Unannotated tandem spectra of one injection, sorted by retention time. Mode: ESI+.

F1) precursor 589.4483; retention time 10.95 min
peak_mz:
114.8384 145.1028 156.0843 158.9701 175.1145 188.0661 191.1403 199.1003 252.8756 259.0785 314.2874 461.3533 480.5465 494.5618 524.8137 548.3796 554.3508 554.4023 574.4739 587.4122 587.4922 589.4444
int:
10 9 11 10 9 9 8 12 13 10 9 9 10 10 10 9 10 12 9 10 10 100

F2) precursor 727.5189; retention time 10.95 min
peak_mz:
158.9663 205.1569 226.9541 248.1499 250.8876 271.9069 351.2126 383.0323 415.3147 425.2065 436.2531 449.1771 453.2389 466.3330 494.5706 592.8609 648.5279 661.4576 685.4359 686.4282 699.4274 727.5154
int:
9 9 17 10 9 10 10 9 10 9 9 9 9 10 12 9 9 10 37 11 9 100

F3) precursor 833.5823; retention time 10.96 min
peak_mz:
226.9514 251.2004 430.9142 494.5668 498.9003 577.3674 702.8588 829.6264 830.6190 831.1829 831.5145 831.5832 833.5735
int:
2 1 1 2 1 1 1 1 1 1 1 1 100

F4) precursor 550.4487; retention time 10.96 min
peak_mz:
152.0900 207.1672 224.0880 226.9506 243.2060 332.2625 394.3132 417.2299 418.8776 441.3036 444.4023 483.3585 491.4356 495.4548 506.3341 508.5465 547.4040 548.3270 548.4336 548.4699 548.5971 550.4417
int:
8 6 8 7 6 7 8 8 7 11 8 7 7 9 7 16 10 7 10 15 7 100

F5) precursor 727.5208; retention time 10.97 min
peak_mz:
226.9515 321.1531 321.8595 335.1924 337.1405 405.2539 433.2855 441.3162 495.3397 495.5567 521.3608 522.3674 596.4656 685.4344 686.4330 713.4563 723.5017 724.5021 725.4982 725.5437 725.5914 727.5142
int:
25 8 8 9 8 9 8 8 9 8 14 10 12 48 25 14 13 9 19 8 8 100

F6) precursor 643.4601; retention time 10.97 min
peak_mz:
226.9420 249.1156 286.2754 299.2393 320.1198 347.2664 391.3120 430.9059 441.3036 446.8890 507.1314 599.5204 602.5009 611.4376 611.9194 633.0380 640.4429 640.6756 640.9442 641.3935 641.4540 643.4518
int:
11 11 10 10 10 10 15 16 11 10 12 10 15 17 11 14 67 12 76 16 44 100

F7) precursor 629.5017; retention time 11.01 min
peak_mz:
107.0822 114.0911 119.0883 136.0376 156.1190 184.8923 206.1240 226.9500 244.8476 255.2112 281.1347 322.2744 335.1820 362.9360 374.3123 453.9082 461.4599 561.3718 625.9374 626.4181 627.4385 629.4965
int:
2 2 3 2 2 3 2 5 2 2 2 2 2 3 2 2 3 2 3 3 5 100

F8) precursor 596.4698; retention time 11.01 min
peak_mz:
141.0448 145.1003 150.0506 158.9662 199.8786 200.9547 226.9515 271.7033 294.9356 306.2227 324.2957 336.2503 348.2875 362.9243 387.3591 430.9139 468.3243 593.4070 593.4888 594.4168 594.6483 596.4636
int:
6 6 6 10 6 5 28 7 5 7 6 6 8 9 8 5 6 6 6 7 7 100

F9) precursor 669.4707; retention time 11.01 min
peak_mz:
158.9637 164.1151 210.8762 226.9541 235.1320 261.1161 283.3176 294.9484 362.9220 363.0798 430.9123 489.7939 496.4483 498.9031 534.4619 604.4948 660.5925 666.5059 666.9872 667.4345 667.4929 669.4646
int:
7 5 5 17 4 5 5 7 7 5 8 5 5 7 7 6 4 9 5 8 6 100

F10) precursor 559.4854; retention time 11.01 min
peak_mz:
158.9762 175.1854 280.2017 286.9530 303.0208 338.9741 352.9011 384.7592 399.9645 444.8898 458.3065 477.3238 493.4204 553.9008 556.3621 556.4090 556.8550 557.3379 557.4288 557.4941 557.5906 559.4830
int:
6 5 5 6 6 5 11 6 7 5 6 5 6 6 6 6 6 5 5 22 7 100

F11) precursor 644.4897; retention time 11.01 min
peak_mz:
165.0519 243.0637 276.2253 314.2696 320.1881 360.2870 375.2701 391.2919 423.3291 442.8775 444.8185 463.3211 506.5724 507.1178 548.3420 592.1147 636.8900 640.9442 641.4534 641.9514 642.4269 644.4817
int:
18 17 17 17 16 25 18 31 16 18 17 18 18 16 17 18 18 39 89 25 24 100

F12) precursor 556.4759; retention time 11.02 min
peak_mz:
158.9687 161.1336 216.9351 226.9563 227.1429 279.1935 352.8965 414.2527 467.2828 482.5286 490.4265 493.5560 498.3255 508.5448 509.5484 510.5510 514.3498 541.5001 553.3881 554.3551 554.3893 556.4744
int:
49 44 59 74 44 91 81 46 53 46 47 53 47 100 75 68 55 47 86 86 46 45

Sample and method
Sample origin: Cyanobacteria
Instrument: maXis
Preparation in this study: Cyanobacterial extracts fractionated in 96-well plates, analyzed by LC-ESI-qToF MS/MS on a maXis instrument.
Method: LC-ESI-qToF MS/MS, maXis
Project: Cyanobacteria
Repository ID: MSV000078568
